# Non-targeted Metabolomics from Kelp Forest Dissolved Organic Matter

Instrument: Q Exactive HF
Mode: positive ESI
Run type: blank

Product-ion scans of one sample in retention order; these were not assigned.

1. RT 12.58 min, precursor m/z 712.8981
mass_to_charge: [653.613, 627.853, 464.267, 304.973, 303.329, 265.962, 236.987, 226.952, 218.805, 218.781, 197.975, 158.964, 129.988, 124.996, 90.977, 74.097, 64.978, 62.982]
y: [8, 6, 7, 20, 7, 48, 6, 11, 14, 12, 17, 13, 100, 6, 28, 19, 8, 13]

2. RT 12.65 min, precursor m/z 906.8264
mass_to_charge: [430.916, 362.926, 303.343, 294.938, 226.951, 158.964, 90.977, 74.097]
y: [5, 24, 10, 5, 100, 48, 43, 5]

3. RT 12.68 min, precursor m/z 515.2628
mass_to_charge: [515.263, 397.990, 395.312, 303.322, 230.183, 217.770, 204.923, 169.921, 142.938]
y: [100, 4, 6, 5, 4, 14, 4, 4, 19]

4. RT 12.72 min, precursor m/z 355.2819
mass_to_charge: [355.283, 234.761, 219.114, 219.089, 82.083]
y: [100, 6, 14, 12, 5]

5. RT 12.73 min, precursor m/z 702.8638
mass_to_charge: [362.928, 226.952, 158.964, 90.977]
y: [6, 100, 54, 68]

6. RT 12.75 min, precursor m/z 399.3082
mass_to_charge: [399.310, 303.321, 136.077]
y: [100, 8, 4]

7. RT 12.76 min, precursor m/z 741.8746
mass_to_charge: [740.236, 401.932, 303.317, 265.962, 226.951, 197.975, 158.964, 129.988, 90.977, 84.866, 83.888, 62.982]
y: [4, 5, 11, 87, 77, 33, 55, 100, 77, 4, 4, 12]

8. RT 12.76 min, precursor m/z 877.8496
mass_to_charge: [401.936, 362.926, 303.353, 303.315, 265.963, 226.952, 197.976, 158.964, 130.909, 129.988, 90.977, 86.868]
y: [17, 17, 12, 14, 88, 100, 18, 54, 6, 65, 56, 5]

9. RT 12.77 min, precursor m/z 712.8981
mass_to_charge: [511.422, 304.974, 303.324, 265.962, 236.985, 226.952, 197.975, 158.964, 158.837, 129.988, 90.977, 78.961, 74.097, 62.982]
y: [5, 14, 10, 49, 9, 9, 18, 13, 5, 100, 26, 5, 14, 8]

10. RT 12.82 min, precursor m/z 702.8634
mass_to_charge: [226.952, 158.964, 90.977, 74.097]
y: [100, 65, 80, 5]

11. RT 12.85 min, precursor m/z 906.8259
mass_to_charge: [430.914, 362.927, 303.319, 294.940, 226.951, 216.833, 158.964, 90.977, 74.097]
y: [8, 17, 7, 4, 100, 24, 56, 44, 6]

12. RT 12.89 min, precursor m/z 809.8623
mass_to_charge: [730.476, 401.940, 303.340, 267.312, 265.962, 226.952, 214.175, 197.975, 160.049, 158.964, 129.988, 90.977, 74.097, 62.982]
y: [6, 8, 16, 5, 100, 82, 5, 27, 5, 47, 82, 77, 7, 8]

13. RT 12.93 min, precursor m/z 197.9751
mass_to_charge: [142.159, 129.988, 90.977, 85.998, 62.982]
y: [29, 81, 11, 15, 100]

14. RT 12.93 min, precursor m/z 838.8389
mass_to_charge: [430.913, 362.926, 303.343, 294.938, 226.952, 158.964, 90.977]
y: [6, 19, 5, 5, 100, 50, 48]

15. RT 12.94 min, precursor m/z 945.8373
mass_to_charge: [469.919, 418.062, 401.937, 362.925, 303.335, 267.040, 265.962, 226.952, 217.138, 197.975, 183.803, 158.964, 129.988, 90.977]
y: [7, 5, 16, 16, 12, 5, 83, 100, 30, 15, 6, 44, 66, 54]

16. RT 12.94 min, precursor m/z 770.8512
mass_to_charge: [362.925, 303.338, 226.952, 158.964, 90.977, 74.097]
y: [10, 5, 100, 55, 53, 5]

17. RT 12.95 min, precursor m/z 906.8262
mass_to_charge: [430.913, 362.926, 303.322, 294.938, 226.951, 226.926, 158.964, 90.977, 74.097]
y: [9, 20, 10, 7, 100, 6, 47, 44, 5]

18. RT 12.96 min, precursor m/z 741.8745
mass_to_charge: [303.327, 265.962, 265.931, 226.952, 197.975, 158.964, 129.988, 90.977, 62.982]
y: [14, 94, 6, 74, 25, 48, 100, 59, 9]

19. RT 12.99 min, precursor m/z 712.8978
mass_to_charge: [431.066, 304.974, 303.337, 303.304, 290.140, 265.962, 236.986, 226.952, 197.975, 158.964, 149.885, 132.104, 129.988, 90.977, 74.097, 62.983]
y: [5, 22, 11, 5, 5, 62, 12, 17, 21, 13, 4, 5, 100, 27, 16, 11]

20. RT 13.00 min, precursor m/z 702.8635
mass_to_charge: [362.927, 226.951, 217.054, 158.964, 90.977]
y: [4, 100, 7, 60, 65]

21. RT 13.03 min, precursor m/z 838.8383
mass_to_charge: [430.914, 362.927, 294.939, 226.951, 158.964, 90.977, 74.097]
y: [7, 18, 6, 100, 52, 41, 4]

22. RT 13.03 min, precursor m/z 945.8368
mass_to_charge: [798.392, 555.274, 401.936, 362.928, 303.340, 303.302, 265.962, 227.238, 226.951, 197.975, 163.100, 158.964, 129.988, 90.977, 83.033]
y: [6, 5, 21, 18, 19, 10, 95, 6, 100, 20, 6, 48, 57, 52, 6]

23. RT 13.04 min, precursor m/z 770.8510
mass_to_charge: [362.925, 226.951, 216.866, 158.964, 90.977, 74.097]
y: [11, 100, 12, 52, 59, 5]

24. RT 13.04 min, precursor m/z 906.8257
mass_to_charge: [430.913, 362.926, 226.952, 217.173, 158.964, 90.977, 74.097]
y: [6, 24, 100, 18, 46, 47, 4]

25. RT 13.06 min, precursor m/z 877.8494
mass_to_charge: [469.924, 469.062, 401.936, 362.926, 333.947, 303.349, 303.309, 265.962, 226.951, 197.975, 158.964, 155.194, 129.988, 90.977, 74.097, 70.001, 62.982]
y: [7, 6, 17, 15, 6, 10, 9, 100, 100, 23, 60, 5, 82, 60, 7, 5, 7]

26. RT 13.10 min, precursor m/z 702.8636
mass_to_charge: [362.927, 303.338, 226.952, 158.964, 90.977]
y: [4, 5, 100, 65, 75]

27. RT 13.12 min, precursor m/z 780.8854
mass_to_charge: [675.047, 304.973, 303.320, 265.962, 236.986, 226.952, 219.082, 197.975, 159.952, 158.965, 129.988, 95.113, 90.977, 74.097, 62.982]
y: [5, 24, 7, 68, 13, 16, 18, 17, 5, 15, 100, 6, 29, 10, 14]

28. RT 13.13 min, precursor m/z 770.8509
mass_to_charge: [362.925, 303.332, 294.939, 226.951, 158.964, 90.977, 74.097]
y: [9, 6, 4, 100, 52, 59, 5]

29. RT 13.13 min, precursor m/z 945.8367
mass_to_charge: [549.287, 469.926, 431.306, 401.936, 362.928, 303.339, 265.962, 257.725, 226.951, 197.975, 158.964, 129.988, 105.991, 100.867, 90.977]
y: [7, 6, 6, 23, 12, 12, 92, 7, 100, 25, 56, 75, 5, 6, 58]

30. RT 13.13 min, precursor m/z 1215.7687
mass_to_charge: [1215.770, 1159.704, 1101.634, 921.589, 881.523, 219.174, 135.082]
y: [100, 87, 19, 9, 10, 51, 5]

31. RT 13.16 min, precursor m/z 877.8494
mass_to_charge: [689.954, 401.939, 362.926, 353.288, 303.319, 265.962, 226.952, 216.971, 197.975, 158.964, 129.988, 126.107, 110.929, 91.964, 90.977, 74.097]
y: [5, 8, 13, 5, 8, 100, 82, 35, 18, 47, 71, 5, 4, 4, 51, 8]

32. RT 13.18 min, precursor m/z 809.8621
mass_to_charge: [632.147, 401.937, 362.927, 303.330, 265.962, 226.952, 198.956, 197.993, 197.975, 158.964, 129.988, 127.930, 90.977, 74.097, 62.982]
y: [5, 7, 7, 18, 100, 84, 7, 4, 24, 58, 91, 5, 70, 6, 10]

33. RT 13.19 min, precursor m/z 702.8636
mass_to_charge: [362.924, 226.951, 158.964, 90.977]
y: [5, 100, 61, 70]

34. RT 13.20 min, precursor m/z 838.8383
mass_to_charge: [430.912, 362.927, 294.940, 226.951, 158.964, 90.977]
y: [6, 20, 7, 100, 48, 47]

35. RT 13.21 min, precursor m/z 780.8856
mass_to_charge: [624.142, 599.029, 450.169, 304.973, 303.341, 265.962, 236.985, 226.950, 197.975, 158.964, 154.883, 129.988, 128.028, 90.977, 74.097, 62.982]
y: [6, 5, 6, 20, 17, 73, 10, 20, 16, 15, 5, 100, 5, 29, 8, 8]

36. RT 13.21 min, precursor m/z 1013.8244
mass_to_charge: [469.921, 430.916, 421.302, 401.935, 362.927, 294.938, 265.962, 226.952, 197.975, 158.964, 151.970, 129.988, 128.021, 111.906, 101.069, 90.977, 90.867, 85.999]
y: [8, 9, 6, 15, 16, 7, 100, 98, 21, 53, 6, 66, 6, 5, 6, 47, 5, 5]

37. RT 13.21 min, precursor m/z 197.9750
mass_to_charge: [142.159, 129.988, 90.977, 85.998, 83.086, 62.982]
y: [26, 92, 9, 14, 4, 100]

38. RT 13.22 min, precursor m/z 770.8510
mass_to_charge: [362.925, 294.939, 226.951, 158.964, 90.977]
y: [9, 5, 100, 55, 62]

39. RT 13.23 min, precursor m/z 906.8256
mass_to_charge: [430.916, 362.927, 294.940, 226.951, 218.238, 158.964, 90.977]
y: [8, 18, 5, 100, 8, 43, 41]

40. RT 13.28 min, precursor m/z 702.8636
mass_to_charge: [362.926, 303.326, 226.951, 158.964, 90.977]
y: [4, 4, 100, 68, 74]

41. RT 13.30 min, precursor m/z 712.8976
mass_to_charge: [304.973, 265.963, 236.987, 232.049, 229.230, 226.951, 197.975, 158.965, 129.988, 90.977, 74.097, 62.982, 60.046]
y: [19, 48, 13, 5, 5, 10, 15, 13, 100, 29, 10, 13, 5]

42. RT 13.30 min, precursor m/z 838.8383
mass_to_charge: [430.912, 362.926, 294.939, 226.951, 158.964, 90.977]
y: [5, 21, 5, 100, 44, 47]

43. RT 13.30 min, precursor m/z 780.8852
mass_to_charge: [649.316, 437.466, 304.972, 303.318, 265.963, 262.326, 236.984, 226.951, 197.975, 197.885, 158.964, 129.988, 90.977, 74.097, 62.982]
y: [5, 5, 16, 13, 48, 4, 5, 15, 15, 5, 15, 100, 22, 6, 12]

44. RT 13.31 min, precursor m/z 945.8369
mass_to_charge: [569.778, 401.934, 362.926, 303.321, 294.940, 265.962, 257.952, 226.952, 197.975, 158.964, 129.988, 115.107, 101.050, 90.977, 66.025]
y: [6, 25, 19, 19, 6, 99, 6, 100, 19, 52, 72, 5, 5, 52, 5]

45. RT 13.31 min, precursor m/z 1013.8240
mass_to_charge: [826.648, 795.093, 481.710, 469.927, 401.937, 362.927, 337.767, 333.946, 292.800, 265.962, 226.952, 197.975, 158.964, 129.988, 90.977]
y: [6, 6, 6, 12, 19, 22, 5, 6, 5, 80, 100, 22, 44, 57, 48]

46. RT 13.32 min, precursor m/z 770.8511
mass_to_charge: [362.925, 303.343, 226.952, 158.964, 90.977]
y: [10, 4, 100, 59, 60]

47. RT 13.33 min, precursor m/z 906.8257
mass_to_charge: [430.913, 362.926, 294.939, 226.952, 218.786, 158.964, 90.977]
y: [8, 15, 6, 100, 9, 45, 41]

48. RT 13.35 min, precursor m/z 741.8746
mass_to_charge: [401.939, 265.962, 226.951, 221.211, 198.955, 197.975, 158.964, 129.988, 90.977, 62.982]
y: [4, 100, 71, 8, 5, 28, 45, 98, 73, 12]

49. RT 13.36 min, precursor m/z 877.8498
mass_to_charge: [846.628, 401.937, 362.927, 333.948, 294.941, 265.962, 226.952, 197.975, 158.964, 155.803, 129.988, 90.977, 74.097, 62.982]
y: [5, 11, 14, 5, 5, 100, 93, 20, 54, 4, 54, 46, 6, 4]

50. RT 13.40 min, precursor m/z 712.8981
mass_to_charge: [647.598, 304.972, 265.963, 251.793, 236.985, 226.951, 197.975, 158.964, 146.054, 129.988, 90.977, 74.097, 62.982, 59.086, 57.064]
y: [5, 20, 49, 5, 9, 13, 17, 13, 5, 100, 26, 10, 12, 4, 5]

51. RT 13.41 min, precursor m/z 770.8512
mass_to_charge: [362.925, 226.952, 158.964, 90.977]
y: [8, 100, 61, 62]

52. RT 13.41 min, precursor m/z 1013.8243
mass_to_charge: [487.880, 469.926, 430.912, 401.935, 362.925, 303.347, 303.311, 265.962, 226.952, 197.975, 158.964, 129.988, 90.977]
y: [6, 12, 11, 24, 21, 11, 13, 94, 100, 17, 56, 57, 45]

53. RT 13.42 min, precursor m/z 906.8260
mass_to_charge: [430.913, 362.926, 294.938, 226.952, 219.079, 158.964, 90.977]
y: [6, 21, 6, 100, 6, 53, 47]

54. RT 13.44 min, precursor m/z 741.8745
mass_to_charge: [265.962, 226.952, 226.926, 197.975, 158.964, 129.988, 90.977, 74.097, 62.982]
y: [100, 75, 5, 28, 56, 92, 64, 5, 11]

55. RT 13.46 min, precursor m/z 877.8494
mass_to_charge: [631.384, 614.695, 401.938, 395.100, 362.923, 359.407, 265.962, 265.931, 226.952, 197.975, 158.964, 154.177, 129.988, 99.057, 90.977, 74.097, 73.026, 62.982]
y: [5, 5, 12, 5, 11, 4, 99, 8, 100, 16, 59, 5, 71, 5, 55, 5, 5, 8]

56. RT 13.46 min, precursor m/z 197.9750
mass_to_charge: [142.159, 129.988, 90.977, 85.998, 62.982]
y: [21, 71, 10, 12, 100]

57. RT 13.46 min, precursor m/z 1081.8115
mass_to_charge: [639.664, 479.782, 469.923, 430.913, 401.936, 362.927, 311.804, 303.332, 265.962, 226.951, 197.975, 158.964, 136.902, 129.988, 99.124, 90.977]
y: [7, 7, 18, 19, 27, 22, 6, 10, 84, 100, 14, 54, 6, 39, 6, 38]

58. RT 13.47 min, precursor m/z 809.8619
mass_to_charge: [535.110, 434.023, 401.937, 362.926, 359.170, 309.786, 303.312, 265.962, 226.951, 218.094, 197.975, 162.143, 158.964, 129.988, 90.977, 74.097, 62.982]
y: [6, 5, 8, 7, 6, 4, 5, 100, 83, 21, 34, 5, 53, 93, 68, 6, 11]

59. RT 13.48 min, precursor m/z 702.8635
mass_to_charge: [362.926, 226.952, 158.964, 90.977]
y: [5, 100, 67, 72]

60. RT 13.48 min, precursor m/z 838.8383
mass_to_charge: [430.914, 362.926, 294.940, 226.951, 158.964, 90.977]
y: [5, 19, 6, 100, 51, 43]

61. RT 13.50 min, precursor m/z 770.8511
mass_to_charge: [362.926, 303.334, 226.952, 158.964, 90.977]
y: [10, 7, 100, 56, 58]

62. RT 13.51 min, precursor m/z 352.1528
mass_to_charge: [352.153, 311.126, 219.083, 142.939]
y: [6, 100, 13, 79]

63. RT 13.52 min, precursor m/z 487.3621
mass_to_charge: [487.361, 312.131, 311.127, 303.334, 142.939, 129.988, 64.978, 64.048, 62.982]
y: [100, 20, 5, 8, 12, 12, 5, 5, 7]

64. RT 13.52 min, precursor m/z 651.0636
mass_to_charge: [447.101, 379.114, 311.126, 218.034, 158.964, 142.939, 90.977, 74.097]
y: [6, 25, 100, 7, 9, 16, 20, 7]

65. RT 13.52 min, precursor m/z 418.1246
mass_to_charge: [311.126, 182.086, 142.939, 129.988, 74.097, 62.982]
y: [100, 4, 53, 19, 6, 19]

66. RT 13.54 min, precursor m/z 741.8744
mass_to_charge: [702.873, 362.931, 303.336, 265.962, 226.951, 197.975, 158.964, 129.988, 90.977, 74.097, 62.982]
y: [6, 5, 7, 99, 69, 30, 49, 100, 66, 6, 9]

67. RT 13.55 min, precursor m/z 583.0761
mass_to_charge: [379.114, 311.126, 158.964, 142.938, 90.977]
y: [13, 100, 8, 22, 28]

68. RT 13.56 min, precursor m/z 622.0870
mass_to_charge: [418.121, 379.113, 311.126, 197.975, 158.963, 142.950, 142.939, 132.911, 129.988, 117.103, 90.977, 74.097, 62.982]
y: [7, 9, 100, 8, 6, 5, 23, 5, 35, 4, 15, 8, 14]

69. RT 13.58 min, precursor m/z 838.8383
mass_to_charge: [430.912, 362.926, 303.326, 226.952, 216.967, 158.964, 90.977]
y: [5, 14, 4, 100, 14, 45, 44]

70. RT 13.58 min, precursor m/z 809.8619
mass_to_charge: [633.825, 428.200, 401.936, 265.962, 226.952, 197.974, 158.964, 129.988, 90.977, 84.092, 62.982]
y: [5, 5, 7, 92, 85, 23, 61, 100, 68, 5, 7]

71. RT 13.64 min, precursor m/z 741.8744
mass_to_charge: [303.338, 294.939, 265.994, 265.962, 226.951, 197.976, 158.964, 129.988, 90.977, 74.097, 62.982]
y: [5, 5, 8, 100, 75, 22, 53, 94, 66, 6, 11]

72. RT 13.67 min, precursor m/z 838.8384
mass_to_charge: [430.912, 362.927, 294.939, 226.951, 158.964, 90.977]
y: [6, 18, 6, 100, 48, 40]

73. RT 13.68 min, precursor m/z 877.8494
mass_to_charge: [401.938, 362.927, 294.938, 265.963, 226.952, 197.975, 158.964, 129.988, 103.029, 90.977, 74.097, 62.982, 61.974]
y: [9, 13, 9, 100, 85, 23, 46, 61, 5, 50, 8, 7, 4]

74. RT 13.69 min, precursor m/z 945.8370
mass_to_charge: [401.937, 362.924, 265.962, 226.951, 197.975, 177.919, 158.964, 145.953, 145.101, 142.998, 129.988, 90.977]
y: [24, 16, 100, 89, 14, 5, 51, 6, 6, 5, 60, 49]
